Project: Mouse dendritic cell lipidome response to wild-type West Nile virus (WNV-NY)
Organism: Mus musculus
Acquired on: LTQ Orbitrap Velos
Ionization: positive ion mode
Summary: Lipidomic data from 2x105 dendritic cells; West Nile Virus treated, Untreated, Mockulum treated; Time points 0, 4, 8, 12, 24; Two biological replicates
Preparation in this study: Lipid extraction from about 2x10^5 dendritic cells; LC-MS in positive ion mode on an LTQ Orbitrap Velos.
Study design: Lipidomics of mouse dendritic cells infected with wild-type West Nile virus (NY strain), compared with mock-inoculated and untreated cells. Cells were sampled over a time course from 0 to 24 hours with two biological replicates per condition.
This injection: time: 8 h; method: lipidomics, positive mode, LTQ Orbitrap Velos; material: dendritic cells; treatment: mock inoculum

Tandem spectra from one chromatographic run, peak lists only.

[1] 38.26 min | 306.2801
[
#1 288.2481;100
#2 289.1837;63
#3 306.2830;51
#4 206.1592;30
#5 236.2737;22
#6 151.1623;19
#7 247.2212;15
#8 260.2873;15
#9 250.0912;15
#10 229.2584;14
#11 176.0895;14
#12 165.1609;11
#13 180.1887;11
#14 152.0071;11
#15 221.0441;11
#16 166.1294;10
#17 278.1759;10
#18 209.9957;10
#19 263.1874;10
#20 249.1212;9
#21 230.2303;8
#22 136.0808;8
#23 268.2659;8
#24 274.1777;7
#25 275.2437;7
#26 220.1100;7
#27 246.2370;7
#28 266.0888;6
#29 175.1133;6
#30 124.0742;6
#31 145.0255;4
]

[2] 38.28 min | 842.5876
[
#1 824.6713;100
#2 585.5201;52
#3 523.7545;48
#4 587.6029;45
#5 797.8461;29
#6 782.3698;27
#7 823.7765;25
#8 573.7217;25
#9 560.6884;23
#10 551.6788;23
#11 600.5992;23
#12 779.7048;22
#13 701.8772;22
#14 825.6509;21
#15 807.4821;21
#16 599.5823;21
#17 541.5647;20
#18 586.5387;19
#19 643.4950;19
#20 537.6840;18
#21 828.8943;18
#22 740.8228;18
#23 757.2195;17
#24 331.1964;17
#25 787.4911;16
#26 293.1754;15
#27 515.5997;15
#28 742.2219;14
#29 441.4400;14
#30 692.5588;14
#31 819.9263;14
#32 272.1245;14
#33 559.5128;14
#34 785.3671;14
#35 571.5446;13
#36 826.6157;13
]

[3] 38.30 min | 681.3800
[
#1 622.4711;100
#2 637.4494;30
#3 621.6812;13
#4 672.9323;11
#5 441.2637;9
#6 660.3784;9
#7 566.1595;6
#8 652.8932;6
#9 195.0882;5
#10 636.5408;5
#11 453.2397;4
#12 673.7670;4
#13 556.2039;4
#14 663.4050;4
#15 653.6281;4
#16 535.5437;4
#17 375.4479;3
#18 425.3604;3
#19 655.5400;3
#20 645.3753;3
#21 398.3702;3
#22 469.3676;3
#23 632.3102;3
#24 607.6129;3
#25 395.3307;3
#26 561.7869;2
#27 628.3730;2
#28 613.4146;2
#29 405.4411;2
]

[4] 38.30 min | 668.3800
[
#1 623.3242;100
#2 511.1969;34
#3 510.1949;22
#4 434.1618;16
#5 435.1642;15
#6 223.0544;13
#7 455.1338;13
#8 280.1211;11
#9 279.1172;10
#10 622.3229;10
#11 454.1316;10
#12 224.0574;9
#13 433.1595;7
#14 281.1231;5
#15 567.2593;5
#16 271.2075;5
#17 272.2122;4
#18 336.1844;4
#19 509.1906;3
#20 225.0590;3
#21 335.1802;3
#22 215.1451;3
#23 216.1470;3
#24 453.1266;3
#25 147.1188;3
#26 378.0995;3
#27 273.2162;3
#28 337.1873;3
#29 379.1000;3
#30 245.0018;2
#31 322.0364;2
]

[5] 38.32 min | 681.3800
[
#1 622.4557;100
#2 621.5858;19
#3 637.4335;11
#4 663.4979;9
#5 672.9996;8
#6 636.6276;8
#7 195.0382;7
#8 425.2675;5
#9 399.0581;4
#10 647.1692;4
#11 643.9906;4
#12 664.5415;4
#13 311.1404;3
#14 638.6320;3
#15 401.4901;3
#16 639.4343;3
#17 625.3788;3
#18 493.2706;3
#19 661.2663;3
#20 337.1750;3
#21 181.0063;2
#22 306.3729;2
#23 355.8362;2
#24 627.8676;2
#25 397.8218;2
#26 221.0131;2
#27 645.4421;2
#28 539.4508;2
]

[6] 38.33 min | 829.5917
[
#1 219.1764;100
#2 184.9490;5
#3 527.8167;5
#4 319.9117;5
#5 353.2800;5
#6 386.4190;5
#7 755.7914;5
#8 260.3200;4
#9 732.9960;4
#10 249.1650;4
#11 643.0942;4
#12 759.2372;4
#13 91.9433;4
#14 590.7584;4
]

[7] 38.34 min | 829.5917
[
#1 219.1734;100
#2 573.6060;17
#3 812.7357;16
#4 203.0353;16
#5 587.7990;12
#6 809.3246;11
#7 810.9153;9
#8 572.4856;9
#9 745.1859;9
#10 571.4040;8
#11 721.2899;8
#12 798.9193;8
#13 811.6810;7
#14 817.3507;7
#15 793.5734;7
#16 770.8229;7
#17 787.5112;6
#18 552.7981;6
#19 546.4575;6
#20 551.6902;6
#21 558.5076;5
#22 819.9132;5
#23 737.1490;5
#24 559.8889;5
#25 713.2743;5
#26 753.6201;5
#27 564.8086;4
#28 698.8579;4
#29 203.7720;4
#30 490.4536;4
#31 574.4877;4
#32 527.5325;4
#33 506.4560;4
#34 689.1582;4
#35 643.4093;4
#36 400.2640;3
]

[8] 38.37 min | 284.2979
[
#1 116.0865;100
#2 186.1796;49
#3 130.0578;44
#4 163.0853;39
#5 183.2102;34
#6 158.8546;26
#7 69.0878;23
#8 172.2012;21
#9 93.0789;19
#10 226.1640;17
#11 183.9478;14
#12 270.2401;11
#13 268.8697;11
#14 109.0859;10
#15 123.1532;10
#16 142.1837;9
#17 127.0281;9
#18 95.0275;9
#19 242.3040;8
]

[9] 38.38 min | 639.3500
[
#1 639.3554;100
#2 583.2919;84
#3 354.1943;66
#4 582.2888;44
#5 355.1970;38
#6 353.1909;38
#7 165.0328;17
#8 527.2285;15
#9 526.2256;14
#10 298.1314;8
#11 297.1288;7
#12 241.0647;5
#13 166.0360;5
#14 581.2787;5
#15 299.1344;4
#16 525.2244;3
#17 242.0690;3
#18 229.1017;2
#19 167.0364;2
]

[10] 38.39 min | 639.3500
[
#1 582.3466;100
#2 583.3093;79
#3 581.3726;13
#4 354.1999;9
#5 353.2082;6
#6 526.2882;5
#7 355.2717;4
#8 527.2596;3
#9 584.0574;3
]

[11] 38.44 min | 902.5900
[
#1 603.6548;100
#2 885.7990;55
#3 884.4039;20
#4 604.5665;15
#5 311.2180;11
#6 854.1189;9
#7 599.6185;9
#8 643.3895;9
#9 849.1089;9
#10 857.7875;8
#11 646.7107;7
#12 872.2635;7
#13 630.6466;6
#14 818.3563;6
#15 863.2598;6
#16 880.1293;5
#17 858.7780;5
#18 618.5370;5
#19 431.1937;5
#20 459.4411;4
#21 897.3444;4
#22 631.5156;4
#23 621.2555;4
#24 605.6743;4
#25 613.2195;4
#26 755.4503;3
#27 828.5686;3
#28 722.5138;3
#29 768.3994;3
#30 635.5914;3
#31 299.3726;2
#32 443.4926;2
#33 281.1512;2
]

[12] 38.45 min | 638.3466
[
#1 638.3535;100
#2 582.2937;71
#3 354.1946;48
#4 353.1910;47
#5 581.2864;26
#6 526.2292;13
#7 165.0327;9
#8 582.2096;7
#9 525.2255;7
#10 241.0648;5
#11 297.1284;5
#12 298.1323;3
#13 242.0685;2
#14 229.1000;2
#15 394.0949;2
]

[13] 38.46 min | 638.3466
[
#1 582.3517;100
#2 581.3728;54
#3 621.3701;11
#4 353.2003;8
#5 354.2506;7
#6 583.2996;6
#7 526.2905;5
#8 525.2948;3
]

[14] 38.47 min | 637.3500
[
#1 637.3495;100
#2 353.1911;87
#3 581.2912;84
#4 525.2279;18
#5 165.0328;10
#6 581.2106;9
#7 297.1282;9
#8 241.0649;7
#9 393.0897;4
#10 525.1618;4
#11 229.1013;3
]

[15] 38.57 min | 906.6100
[
#1 624.6416;100
#2 888.7313;86
#3 806.4272;66
#4 637.4945;40
#5 794.9294;37
#6 903.9041;36
#7 682.1440;33
#8 712.9099;32
#9 529.4398;31
#10 526.4851;31
#11 298.2813;31
#12 573.5228;31
#13 633.7140;30
#14 636.6318;26
#15 325.0895;24
#16 887.2294;24
#17 476.3560;22
#18 889.8655;21
#19 713.5388;21
#20 549.8311;20
#21 821.8289;20
#22 253.0325;19
#23 783.7635;19
#24 503.6106;19
#25 603.2143;18
#26 659.3803;17
#27 848.8601;15
#28 312.3538;14
#29 623.5229;13
#30 656.5050;13
#31 742.5519;12
#32 625.5499;12
#33 311.2000;12
#34 285.1876;12
#35 417.2898;11
#36 283.3386;11
]

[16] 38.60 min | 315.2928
[
#1 187.1131;100
#2 203.1312;54
#3 154.1990;54
#4 109.1018;47
#5 297.2632;46
]

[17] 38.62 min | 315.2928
[
#1 297.2250;100
#2 298.1600;21
#3 241.2419;19
#4 259.2872;12
#5 187.2332;12
#6 269.3043;8
#7 217.1527;8
#8 273.2987;7
#9 287.2733;6
#10 161.1250;5
#11 138.9936;5
#12 203.2314;4
#13 163.1262;4
#14 213.2346;4
#15 295.3628;4
#16 255.0215;4
#17 227.2509;4
#18 284.9270;3
#19 228.2883;3
#20 177.1121;3
#21 245.9925;3
#22 151.1675;2
#23 242.2937;2
#24 185.1401;2
]

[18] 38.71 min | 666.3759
[
#1 621.3169;100
#2 509.1906;37
#3 565.2539;16
#4 335.1806;10
#5 279.1173;8
#6 271.2086;7
#7 453.1276;6
#8 433.1587;5
#9 223.0543;4
#10 215.1452;3
]

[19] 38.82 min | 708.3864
[
#1 621.4395;100
#2 663.5304;89
#3 667.3164;35
#4 690.4961;4
#5 652.7428;4
#6 602.4807;3
]

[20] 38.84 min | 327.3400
[
#1 98.9853;100
#2 215.0722;44
#3 174.9937;26
#4 137.0241;10
#5 109.1022;6
#6 105.0345;5
#7 233.0392;5
#8 133.0869;4
#9 251.0018;4
#10 97.1025;4
#11 127.1127;4
#12 95.0866;3
#13 163.1506;3
#14 111.1179;3
#15 295.2687;2
#16 273.2064;2
#17 125.0960;2
#18 123.1187;2
]

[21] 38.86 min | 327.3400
[
#1 250.9098;100
#2 309.2310;19
#3 174.9733;12
#4 295.2795;9
#5 310.2537;7
#6 265.3017;7
#7 133.0507;6
#8 255.2036;5
#9 251.9378;5
#10 215.0044;4
#11 253.1556;4
#12 271.2264;4
#13 299.2693;4
#14 113.1266;3
#15 189.0413;3
#16 285.1398;3
#17 249.1078;3
#18 283.2594;3
#19 257.2886;3
#20 267.1891;3
#21 281.2528;3
#22 297.3532;2
#23 177.0746;2
#24 128.9665;2
]

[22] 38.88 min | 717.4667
[
#1 700.4932;100
#2 644.5009;29
#3 699.5647;12
#4 643.8903;11
#5 191.1876;10
#6 588.4354;9
#7 532.2717;9
#8 660.4745;3
#9 661.5184;3
#10 632.3360;3
#11 385.3553;3
#12 436.4720;2
#13 570.9487;2
#14 657.7581;2
]

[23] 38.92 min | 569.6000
[
#1 552.4939;100
#2 285.3413;31
#3 286.2995;21
#4 513.2577;16
#5 551.5046;7
#6 514.5851;2
]

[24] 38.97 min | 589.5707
[
#1 306.3369;100
#2 571.6078;17
#3 572.4626;11
#4 531.2242;8
#5 371.1649;7
#6 400.0230;7
#7 383.2227;6
#8 307.2645;6
#9 460.3922;5
#10 486.4225;5
#11 519.3514;4
#12 477.3824;4
#13 557.7163;4
#14 207.1611;4
#15 570.9458;4
#16 534.5083;3
#17 527.2372;3
#18 533.5331;3
#19 554.5248;3
#20 478.8629;3
#21 559.2372;3
#22 510.2525;3
#23 463.3991;3
#24 547.3008;3
#25 309.3814;2
#26 411.3660;2
#27 491.7809;2
#28 484.2243;2
#29 197.0989;2
]

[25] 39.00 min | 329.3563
[
#1 98.9853;100
#2 195.0381;37
#3 268.2664;20
#4 174.9939;15
#5 176.9908;8
#6 116.9689;6
#7 268.9535;6
#8 184.8589;3
#9 187.1140;2
#10 94.9244;2
#11 240.2234;2
]

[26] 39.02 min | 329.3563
[
#1 253.0448;100
#2 250.9899;38
#3 268.3218;20
#4 311.1599;19
#5 175.0320;13
#6 312.2281;8
#7 177.0244;4
#8 254.0624;4
#9 269.2357;3
#10 245.0463;3
#11 217.2499;3
#12 320.6982;2
]

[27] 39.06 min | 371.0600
[
#1 195.0381;100
#2 116.9692;13
#3 329.0105;12
#4 310.9998;10
#5 371.0580;8
#6 268.9525;7
#7 353.0472;5
#8 159.0165;3
#9 192.8994;2
]

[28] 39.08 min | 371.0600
[
#1 328.9695;100
#2 355.0585;65
#3 353.0452;26
#4 194.9850;19
#5 259.1539;15
#6 294.9558;10
#7 310.9707;10
#8 241.1320;6
#9 203.1752;5
#10 354.3850;5
#11 129.0887;5
#12 268.7766;4
#13 147.1387;3
#14 237.0714;3
#15 252.9885;2
#16 313.0626;2
#17 355.7835;2
]

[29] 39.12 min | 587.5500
[
#1 569.7234;100
#2 570.5564;46
#3 370.2429;33
#4 305.1843;25
#5 578.2343;19
#6 527.5095;18
#7 542.8120;18
#8 529.4188;16
#9 545.4465;16
#10 499.3570;15
#11 542.0802;14
#12 568.9125;13
#13 513.3678;12
#14 367.2116;11
#15 458.5168;10
#16 439.3723;10
#17 303.2089;10
#18 453.5329;9
#19 524.6808;9
#20 399.2451;9
#21 501.3610;8
#22 314.2380;8
#23 471.9622;8
#24 492.7059;8
#25 396.3239;7
#26 353.3457;7
#27 440.4731;7
#28 543.7321;6
#29 419.3769;6
#30 478.3723;6
#31 450.2031;6
#32 212.1839;6
#33 261.1906;6
#34 494.1024;6
#35 528.2274;5
#36 340.3497;5
]

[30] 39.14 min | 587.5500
[
#1 570.5334;100
#2 569.5541;84
#3 370.1529;66
#4 552.6279;36
#5 578.9354;33
#6 499.1936;31
#7 576.1859;30
#8 516.1850;26
#9 415.2409;25
#10 297.3524;24
#11 241.2423;21
#12 458.5038;20
#13 165.1276;18
#14 223.1426;17
#15 529.6447;17
#16 294.8618;16
#17 327.0876;14
#18 531.5155;14
#19 542.7637;14
#20 359.3655;13
#21 173.1461;13
#22 360.1994;12
#23 399.2749;12
#24 567.5739;12
#25 302.2792;12
#26 253.2498;12
#27 271.2579;12
#28 213.1741;11
#29 451.5277;11
#30 420.2333;11
#31 579.7878;11
#32 439.2229;10
#33 286.2250;10
#34 555.4621;10
#35 401.3511;10
#36 204.0815;10
]

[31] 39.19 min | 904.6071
[
#1 887.7675;100
#2 621.5450;96
#3 848.3936;29
#4 722.7065;24
#5 503.4547;24
#6 881.6643;23
#7 605.6984;17
#8 886.9636;17
#9 603.8062;17
#10 844.6237;16
#11 819.3759;14
#12 591.4692;14
#13 797.3304;12
#14 824.4041;10
#15 846.4127;10
#16 640.5276;10
#17 624.5139;8
#18 607.6409;8
#19 579.5303;7
#20 622.6633;4
]

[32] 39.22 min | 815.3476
[
#1 195.0380;100
#2 116.9691;30
#3 184.0753;12
]

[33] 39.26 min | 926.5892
[
#1 908.5558;100
#2 643.5724;58
#3 806.7637;36
#4 828.6951;31
#5 868.6932;23
#6 621.4232;23
#7 579.7628;22
#8 843.1788;21
#9 766.8956;16
#10 882.5066;15
#11 577.7527;15
#12 640.6722;14
#13 909.7448;13
#14 512.3182;13
#15 629.5930;12
#16 709.2640;10
#17 808.8391;10
#18 841.8903;10
#19 890.3148;10
#20 870.5012;9
#21 707.2729;7
#22 347.3969;7
#23 881.6589;7
#24 732.4338;7
#25 498.3574;6
#26 838.5400;4
]

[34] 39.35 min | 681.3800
[
#1 673.1193;100
#2 622.4119;86
#3 546.9368;29
#4 664.4495;24
#5 629.1254;19
#6 621.5698;18
#7 397.3300;15
#8 385.3567;10
#9 651.1342;9
#10 355.9018;8
#11 221.1784;8
#12 341.4238;7
#13 398.3688;7
#14 195.0898;7
#15 399.9090;6
#16 516.1394;6
#17 607.0591;6
#18 377.9878;5
#19 617.4506;5
#20 309.2611;5
#21 296.2359;4
#22 425.2509;4
#23 663.1983;4
#24 333.9148;4
#25 340.0451;4
#26 494.0897;4
#27 273.7331;4
#28 646.3572;3
#29 605.6361;3
#30 228.8629;3
#31 623.4894;3
#32 650.3240;3
#33 596.2222;3
#34 353.2723;3
#35 649.6757;3
#36 652.2423;3
]

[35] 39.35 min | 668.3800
[
#1 623.3233;100
#2 511.1960;27
#3 510.1943;16
#4 622.3199;12
#5 567.2592;11
#6 280.1209;5
#7 455.1320;4
#8 336.1837;4
#9 566.2571;4
#10 272.2111;4
#11 279.1171;3
#12 454.1308;3
#13 337.1859;3
#14 435.1632;3
#15 509.1926;3
#16 223.0536;3
#17 281.1231;3
#18 335.1802;2
#19 434.1621;2
#20 273.2149;2
#21 271.2079;2
]

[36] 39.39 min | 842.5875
[
#1 585.5342;100
#2 559.4148;76
#3 537.5793;54
#4 824.9930;53
#5 586.5894;52
#6 651.5255;43
#7 806.4978;42
#8 558.4150;36
#9 571.4694;33
#10 694.5082;32
#11 311.2791;29
#12 781.1836;29
#13 523.5487;28
#14 536.4620;25
#15 588.7874;24
#16 397.2500;24
#17 825.7449;23
#18 655.6425;23
#19 599.8013;23
#20 785.6088;21
#21 823.3972;21
#22 538.6345;19
#23 355.2102;18
#24 291.1404;18
#25 529.5873;17
#26 544.5330;16
#27 441.3915;16
#28 739.4196;16
#29 605.6223;15
#30 577.7792;15
#31 652.5903;15
#32 587.6700;15
#33 352.8002;14
#34 580.5234;13
#35 779.5626;13
#36 284.1810;13
]

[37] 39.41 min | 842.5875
[
#1 559.5602;100
#2 585.5107;89
#3 599.6338;73
#4 824.4443;72
#5 587.4641;67
#6 815.1992;62
#7 631.6407;57
#8 586.6610;57
#9 558.4845;52
#10 826.2804;47
#11 523.6248;45
#12 800.7858;44
#13 600.7235;40
#14 814.3989;39
#15 568.6295;36
#16 779.5282;31
#17 820.5653;31
#18 441.3818;30
#19 825.2793;29
#20 799.4445;29
#21 624.4615;29
#22 612.6749;27
#23 783.4523;27
#24 551.6709;27
#25 723.5126;27
#26 662.7853;25
#27 541.5265;25
#28 566.0852;25
#29 584.5347;24
#30 564.6761;23
#31 807.9498;23
#32 787.3405;23
#33 532.2482;23
#34 725.7106;22
#35 744.2505;22
#36 522.2698;21
]

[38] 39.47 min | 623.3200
[
#1 623.3240;100
#2 434.1620;33
#3 433.1588;20
#4 435.1646;14
#5 147.1185;5
#6 245.0000;4
#7 378.0983;4
#8 377.0959;3
#9 148.1219;3
#10 295.1132;2
#11 189.1656;2
#12 321.0317;2
#13 296.1154;2
#14 190.1692;2
#15 239.0499;2
#16 379.1011;1
#17 566.2595;1
#18 322.0343;1
#19 223.0535;1
#20 246.0033;1
#21 510.1951;1
#22 240.0528;1
#23 224.0583;1
#24 511.1932;1
#25 279.1169;1
#26 351.1760;1
#27 352.1789;1
]

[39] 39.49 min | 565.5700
[
#1 509.2671;100
#2 282.3058;23
#3 335.1609;18
#4 284.2840;16
#5 271.2384;10
#6 453.2876;7
#7 279.1060;4
#8 510.3675;4
#9 215.1298;4
#10 241.1556;3
#11 309.3296;2
]

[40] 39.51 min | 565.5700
[
#1 509.2563;100
#2 282.2888;24
#3 335.1576;15
#4 284.2689;13
#5 271.1813;9
#6 453.1646;9
#7 215.2116;5
#8 279.1036;4
#9 510.3253;4
#10 241.1642;3
#11 377.1386;2
]
